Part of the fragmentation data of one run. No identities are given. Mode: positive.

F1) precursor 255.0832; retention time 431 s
m/z = 111.1398 123.1017 153.1467 167.1342 169.2057 179.2218 181.0269 191.2304 195.1628 209.2355 213.0269 219.2290 227.2184 237.2404
I = 43 70 56 152 44 54 83 42 500 224 217 161 67 999

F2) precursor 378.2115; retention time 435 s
m/z = 85.0705 97.0379 99.1187 101.0662 107.1395 111.0404 113.1330 115.1244 121.1469 123.0944 125.0650 137.0777 139.0908 141.0952 142.1541 153.1595 157.1060 171.0810 195.1872 196.1791 229.1635 231.1614 248.2079 279.1506 289.2879 315.1089 318.2492 319.1632 320.2742 331.3130 332.1852 342.6642 343.3206 359.1766 360.2536 361.1644
I = 76 481 434 211 68 278 267 351 77 355 61 98 110 193 171 62 429 99 204 71 65 78 220 84 85 60 249 84 60 85 132 174 225 294 999 668

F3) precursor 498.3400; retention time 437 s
m/z = 104.1067 184.0730 185.0767 186.0773
I = 54 999 387 284

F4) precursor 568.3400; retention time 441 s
m/z = 104.1067 146.9816 509.2626 568.3364
I = 405 44 999 156

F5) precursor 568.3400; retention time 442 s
m/z = 509.2874 549.4158 550.4069 551.3643
I = 999 50 82 111

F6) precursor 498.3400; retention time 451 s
m/z = 104.1066 105.1098 184.0730 185.0766 186.0773 479.3310 480.3345 498.3447
I = 360 120 999 314 140 62 61 133

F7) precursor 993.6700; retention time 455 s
m/z = 104.1067 105.1099 184.0731 185.0767 186.0775 478.3285 479.3317 480.3343 496.3395 497.3427 498.3449
I = 643 111 999 192 66 86 115 78 495 736 495

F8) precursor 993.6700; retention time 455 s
m/z = 478.3754 479.4374 480.3936 496.4359 497.4218 498.3906 510.4351 511.4240 599.5296 600.5280 601.4935
I = 120 151 64 779 999 441 61 69 233 434 272

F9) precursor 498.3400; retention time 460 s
m/z = 104.1065 105.1098 184.0729 185.0766 186.0772 480.3338 498.3444
I = 422 125 999 342 219 92 195

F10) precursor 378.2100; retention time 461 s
m/z = 97.1252 99.0432 101.1146 109.1193 111.1042 113.1193 115.0607 124.1452 125.1179 133.0889 137.1687 141.1138 151.1546 155.1877 157.0355 171.0722 177.2043 195.1631 196.1603 231.1832 237.2893 247.2213 248.2093 289.2715 311.3002 315.3188 318.3066 327.0104 333.4128 336.2735 342.2016 343.2475 359.3772 360.3081 361.2808 369.6728
I = 316 570 285 78 221 451 452 75 85 80 80 201 119 121 407 91 109 719 399 65 93 66 258 77 66 68 172 62 80 71 148 177 389 999 831 83

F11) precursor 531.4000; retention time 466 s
m/z = 104.1066 105.1098 184.0729 185.0765 186.0773 512.3915 513.3939
I = 412 118 999 328 195 69 96

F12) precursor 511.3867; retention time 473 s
m/z = 184.0521 451.3710 452.3303 492.4085 493.3751
I = 68 66 999 96 145

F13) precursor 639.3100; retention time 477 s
m/z = 393.0851 394.0885 395.0912 526.1826 527.1854 582.2448 583.2478 639.3098
I = 59 93 65 202 313 352 999 167

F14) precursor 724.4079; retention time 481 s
m/z = 184.1587 298.1978 335.1915 348.9362 405.2766 436.4020 447.2936 462.2394 475.3574 479.4845 480.4055 481.5143 499.2297 517.4066 565.2995 574.4261 591.5768 593.3213 606.7235 610.6673 618.0181 636.5479 637.5499 639.7798 646.5192 650.4564 652.5132 663.6391 664.5845 671.6163 689.5737 694.2482 705.9003 706.7924 707.6384 715.7114
I = 160 118 126 104 142 145 102 102 135 132 107 121 109 266 216 299 170 298 138 155 463 116 115 112 103 112 166 286 219 215 270 185 409 999 240 249

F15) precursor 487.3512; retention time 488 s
m/z = 346.3666 469.4153
I = 246 999

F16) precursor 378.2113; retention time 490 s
m/z = 97.0544 99.0626 101.1315 111.0888 113.0976 115.1304 123.1379 141.0930 157.0657 195.2168 248.1788 318.2051 319.1934 320.2807 359.3557 360.3067 361.2090
I = 84 123 56 52 55 71 81 60 85 203 60 65 999 44 62 228 168

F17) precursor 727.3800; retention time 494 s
m/z = 123.0411 369.1810 557.2064 613.2678 669.3297 727.3815
I = 44 110 57 400 999 331

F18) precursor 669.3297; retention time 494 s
m/z = 181.0258 245.0934 283.1091 313.1195 369.1818 501.1427 557.2059 613.2684 614.2744 669.3304
I = 212 85 129 326 999 42 538 814 41 328

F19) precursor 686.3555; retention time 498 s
m/z = 123.0399 133.0857 177.1096 184.0729 253.1007 255.2309 288.2717 343.0146 386.2064 401.2060 419.6746 503.3228 523.8635 571.4035
I = 58 170 43 999 48 47 41 45 75 45 41 50 42 59

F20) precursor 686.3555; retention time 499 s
m/z = 184.1585 431.2276 569.5145 626.4219 627.4585 642.5613 651.5143 667.6259 668.6675 669.4969
I = 50 42 48 86 162 54 135 47 200 999

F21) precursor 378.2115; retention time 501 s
m/z = 101.0713 111.0893 113.0856 115.1287 123.1420 137.1810 139.1626 151.1865 157.0573 195.2441 196.2022 248.2065 318.2582 319.2365 320.0958 336.3548 342.8404 359.3696 360.2896 361.2609
I = 67 82 129 188 103 46 45 57 185 134 66 81 999 221 58 83 59 106 274 283

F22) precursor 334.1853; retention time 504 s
m/z = 97.0823 99.0597 101.1283 109.1290 111.1444 113.1081 115.0705 123.1334 131.1315 139.1704 141.0691 149.1248 157.1263 163.0971 167.1850 169.1282 171.0973 204.2006 215.1759 243.2715 258.2617 259.2900 271.3037 274.1815 276.2626 288.3098 298.3372 299.0829 316.2822 317.2750 325.7787
I = 277 230 232 129 100 161 169 94 41 52 81 163 133 43 137 165 185 59 188 42 41 73 85 67 54 54 47 215 414 999 45

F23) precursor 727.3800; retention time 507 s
m/z = 295.1781 311.1943 323.2146 353.2727 365.2671 367.2737 381.2296 383.2697 395.3235 425.3178 441.2604 455.3797 467.4008 482.7023 483.3344 495.2720 523.5270 537.3834 539.3372 553.5585 569.2931 597.3913 611.4995 613.5657 629.2467 639.3626 651.6035 653.5526 667.4229 669.5304 681.5080 697.4109 708.7062 709.5718 710.6709 718.4575
I = 261 289 200 244 196 366 309 290 215 304 231 205 245 202 500 266 224 212 276 214 198 999 231 201 253 407 218 289 853 898 198 188 208 912 328 214

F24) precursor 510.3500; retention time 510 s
m/z = 105.1282 184.0731 450.3601 475.4063 491.4183 492.3820 493.4144
I = 82 214 45 68 47 999 167

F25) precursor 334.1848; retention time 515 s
m/z = 97.0992 99.0537 109.1452 111.1301 113.1424 115.1572 123.1358 125.0754 131.1292 141.1334 149.0539 157.0467 167.2036 169.1597 171.1502 187.0858 202.0000 204.2543 215.2252 218.2525 220.1769 227.1254 243.2606 267.1987 271.2170 274.2732 275.2884 276.2394 288.2571 289.3461 298.3415 299.2098 306.1722 315.1523 316.2491 317.1666
I = 312 191 154 66 215 219 156 56 51 53 188 157 102 201 183 61 49 64 170 55 50 75 46 43 105 165 42 119 64 45 71 180 113 59 584 999

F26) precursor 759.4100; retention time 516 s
m/z = 184.0728 241.0623 245.0935 283.2623 284.2661 371.1978 401.2076 701.3565 759.3988
I = 154 52 76 91 69 49 999 491 68

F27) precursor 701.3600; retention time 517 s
m/z = 189.0309 241.0621 245.0933 401.2078 701.3564
I = 46 127 207 999 77

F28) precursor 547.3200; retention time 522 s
m/z = 146.9815 341.3042 342.3077 487.2778 488.2817
I = 999 367 230 930 713

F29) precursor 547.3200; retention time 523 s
m/z = 487.2761 488.2799 529.4390
I = 999 387 132

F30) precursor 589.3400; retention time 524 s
m/z = 255.1923 269.1479 273.0978 283.3041 309.1516 317.2503 327.2825 329.3004 343.3221 345.2298 359.2960 371.3942 385.2622 399.1115 401.3449 415.3934 443.3716 445.3267 447.3436 457.4267 459.4059 475.3111 489.5382 495.4695 501.5147 513.4349 515.3775 529.4374 531.4623 543.6042 545.4614 553.4141 554.5165 570.6367 571.5466 572.4044
I = 53 51 90 53 84 54 60 54 104 66 65 58 74 83 83 69 54 61 54 54 333 55 51 52 161 123 113 255 198 54 109 176 120 223 999 296

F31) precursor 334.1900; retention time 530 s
m/z = 101.1292 113.0508 115.0602 123.1173 125.1164 127.0733 130.9603 138.8854 141.1524 148.9297 151.1266 152.9695 155.2016 157.1030 167.1140 169.0950 171.1998 192.1652 201.2023 203.2051 204.1542 211.2647 213.1789 215.1499 220.2055 229.2477 234.2726 241.2457 257.2049 271.0748 274.2451 298.3385 299.1701 306.2010 316.2421 317.2340
I = 307 291 217 95 49 46 55 93 93 144 51 78 42 149 138 352 342 46 54 66 98 70 60 144 72 59 57 135 47 59 99 75 179 100 788 999

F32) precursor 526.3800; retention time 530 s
m/z = 104.1068 184.0729 185.0766 186.0773 199.1324 283.2623 508.3689 526.3816
I = 46 999 377 282 43 48 57 128

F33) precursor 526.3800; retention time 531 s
m/z = 184.0567 185.0660 186.0713 507.4385 508.4103 509.4288
I = 959 392 224 395 999 164

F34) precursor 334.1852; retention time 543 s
m/z = 93.0935 101.0915 109.1032 111.1339 113.1418 115.1351 123.0730 125.0876 127.1551 131.1621 139.0539 149.0745 153.1916 155.1619 157.1280 163.1553 164.1938 165.2117 167.1678 169.0905 171.0963 183.1394 187.1675 189.0514 203.2282 215.1241 243.0866 259.1631 267.2215 274.1522 276.2375 288.2474 298.0858 299.0735 316.2847 317.1878
I = 58 267 63 120 204 180 141 60 45 100 64 180 47 118 138 44 50 59 157 253 211 44 87 73 74 127 71 44 58 100 69 82 79 119 559 999

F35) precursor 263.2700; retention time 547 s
m/z = 104.9920 109.1009 132.1380 245.1529 245.2259
I = 62 47 999 69 95

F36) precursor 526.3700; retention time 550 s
m/z = 104.1066 105.1098 184.0729 185.0765 186.0772 507.3629 508.3651 526.3757
I = 404 122 999 340 209 46 92 229

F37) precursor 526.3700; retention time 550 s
m/z = 184.0755 185.0792 506.7466 507.4627 508.4287
I = 281 89 45 999 546

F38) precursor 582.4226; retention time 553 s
m/z = 283.2735 524.4069 564.5691 565.4794
I = 228 228 68 999

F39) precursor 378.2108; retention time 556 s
m/z = 95.0824 99.0852 101.0980 109.1195 111.1215 113.1518 115.0493 123.0973 125.0437 131.1096 137.1573 139.1474 141.1658 142.1360 155.0524 157.1231 159.1344 195.0599 231.1057 247.0138 248.1701 263.1472 272.2313 287.2578 289.1406 301.2943 318.2195 319.2958 320.2361 327.1369 332.1793 341.9898 343.1684 359.3641 360.2941 361.2504
I = 113 513 284 82 242 280 269 313 83 78 129 126 300 126 172 338 85 127 127 84 252 68 68 112 75 82 190 121 104 80 67 120 248 387 999 832

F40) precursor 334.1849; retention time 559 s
m/z = 97.1074 99.0410 101.0778 113.0502 115.1302 121.1488 123.1204 125.0975 127.1677 131.0018 143.1606 149.0565 153.1597 157.1043 167.1253 169.0822 171.1585 179.1458 204.0690 207.1818 215.1509 218.1786 220.9524 225.2032 241.2000 256.1178 257.2075 271.2136 274.2849 276.2210 292.2232 298.2484 299.1883 316.2243 317.1549
I = 263 287 233 148 230 46 149 54 67 56 61 163 60 175 91 312 119 72 68 41 137 48 59 50 48 44 55 130 95 83 55 76 138 531 999

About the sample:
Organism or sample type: Homo sapiens
Instrument: LTQ Velos ETD
Method: LC-MS/MS lipidomics positive mode
Material: blood plasma
Clinical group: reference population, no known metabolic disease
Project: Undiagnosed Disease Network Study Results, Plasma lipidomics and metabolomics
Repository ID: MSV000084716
